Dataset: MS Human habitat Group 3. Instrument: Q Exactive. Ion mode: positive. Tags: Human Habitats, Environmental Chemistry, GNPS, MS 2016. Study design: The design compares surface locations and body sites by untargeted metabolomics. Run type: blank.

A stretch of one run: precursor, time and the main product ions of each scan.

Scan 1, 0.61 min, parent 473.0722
mass|norm. int.
97.030|0.08
158.976|0.21
186.971|0.08
216.982|0.26
219.021|0.07
230.998|0.12
234.990|1.00
236.992|0.08
237.030|0.08
254.999|0.12
266.996|0.18
275.976|0.07
291.000|0.11
297.008|0.08
333.026|0.59
334.036|0.09
342.003|0.59
343.012|0.11
344.009|0.08
356.021|0.08
357.026|0.95
358.036|0.24

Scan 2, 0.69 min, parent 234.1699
mass|norm. int.
95.051|0.62
95.087|0.39
97.066|0.77
99.045|0.58
102.056|0.46
109.066|0.47
111.082|0.64
113.964|1.00
122.061|0.25
127.077|0.24
131.976|0.44
137.061|0.24
153.093|0.52
155.107|0.83
171.103|0.26
181.088|0.25
183.104|0.46
193.932|0.38
199.098|0.24
211.943|0.65
215.975|0.24
220.981|0.60

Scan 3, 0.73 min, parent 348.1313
mass|norm. int.
84.045|0.03
85.030|0.03
86.098|0.07
97.030|0.03
123.045|0.11
150.963|0.03
167.072|0.07
176.085|0.14
181.051|0.05
188.084|0.06
200.248|0.03
201.125|0.04
203.095|0.11
214.064|0.13
216.092|0.20
225.078|0.06
259.089|0.05
277.097|0.06
303.109|0.54
304.116|0.17
348.130|1.00

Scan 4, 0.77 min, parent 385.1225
mass|norm. int.
83.062|0.10
85.030|0.15
104.108|0.07
116.072|0.10
146.062|0.41
161.062|0.13
173.080|0.31
177.069|0.09
181.051|0.09
217.105|0.68
243.022|0.13
261.131|1.00
279.064|0.32
323.092|0.32
362.959|0.09

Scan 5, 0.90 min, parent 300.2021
mass|norm. int.
83.050|0.06
83.061|0.05
84.046|0.06
87.045|1.00
89.061|0.06
99.045|0.04
131.072|0.26
151.041|0.13
157.019|0.05
169.050|0.36
181.050|0.24
187.029|0.06
202.107|0.39
215.024|0.05
219.123|0.50
220.129|0.06
237.136|0.17
255.056|0.06
273.067|0.06
282.195|0.04
283.122|0.05
283.154|0.06

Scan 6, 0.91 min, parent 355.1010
mass|norm. int.
84.046|0.04
99.046|0.06
140.070|0.16
176.073|0.05
189.045|0.13
192.040|0.35
193.049|0.07
194.083|0.04
201.046|0.04
207.057|0.05
218.112|0.04
224.082|0.04
233.071|0.05
251.083|0.05
261.109|0.06
261.135|0.26
275.113|0.04
277.102|0.24
355.106|1.00

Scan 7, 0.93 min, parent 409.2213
mass|norm. int.
89.061|0.14
104.072|0.07
123.045|0.04
133.088|0.18
134.885|0.04
140.071|0.04
239.148|1.00
240.155|0.13
263.270|0.04
284.207|0.79
285.213|0.06

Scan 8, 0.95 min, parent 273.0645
mass|norm. int.
81.071|0.14
86.098|0.07
87.045|0.17
95.050|0.13
97.006|0.26
99.045|0.07
99.082|0.11
135.022|0.06
165.093|0.06
177.068|1.00
178.072|0.06
187.030|0.07
187.058|0.09
195.081|0.20
197.050|0.14
215.063|0.27
215.092|0.08
227.061|0.06
229.019|0.08
231.035|0.08
233.073|0.21
247.030|0.14

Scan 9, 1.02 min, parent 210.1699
mass|norm. int.
87.046|0.14
89.061|0.15
93.071|0.14
95.051|0.21
95.087|0.18
97.030|0.16
103.077|0.14
105.035|0.16
109.066|0.25
110.062|0.15
123.045|0.19
137.061|0.44
149.062|0.33
151.076|0.28
167.073|0.22
171.035|0.14
187.028|0.30
189.009|0.15
189.043|0.45
193.013|1.00
193.088|0.22
205.041|0.15

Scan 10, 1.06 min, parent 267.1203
mass|norm. int.
81.071|0.07
85.030|0.17
87.046|0.07
89.061|0.24
95.050|0.18
97.030|0.10
99.045|0.14
107.050|0.09
125.061|0.10
133.087|0.09
135.082|0.08
136.063|0.10
167.070|0.96
183.014|0.13
191.109|0.07
203.023|0.32
209.079|1.00
210.083|0.09
243.970|0.18
246.021|0.08
249.027|0.09
251.093|0.25

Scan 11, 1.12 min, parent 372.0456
mass|norm. int.
83.061|0.02
133.088|0.02
203.024|0.02
203.098|0.06
231.038|0.03
249.047|0.58
250.050|0.10
267.057|1.00
268.061|0.11
269.059|0.05
285.067|0.24
331.026|0.04
349.030|0.60
350.039|0.08
351.033|0.06
367.040|0.31
369.044|0.03
372.050|0.03

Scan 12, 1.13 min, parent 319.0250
mass|norm. int.
79.877|0.02
86.098|0.03
87.045|0.02
95.050|0.02
95.062|0.04
99.045|0.03
107.087|0.03
109.066|0.02
125.024|0.03
139.040|0.07
141.057|0.02
162.067|0.02
163.928|0.02
173.130|0.02
176.118|0.22
179.072|0.02
237.057|0.10
239.131|0.03
259.119|0.03
286.257|0.03
319.026|1.00
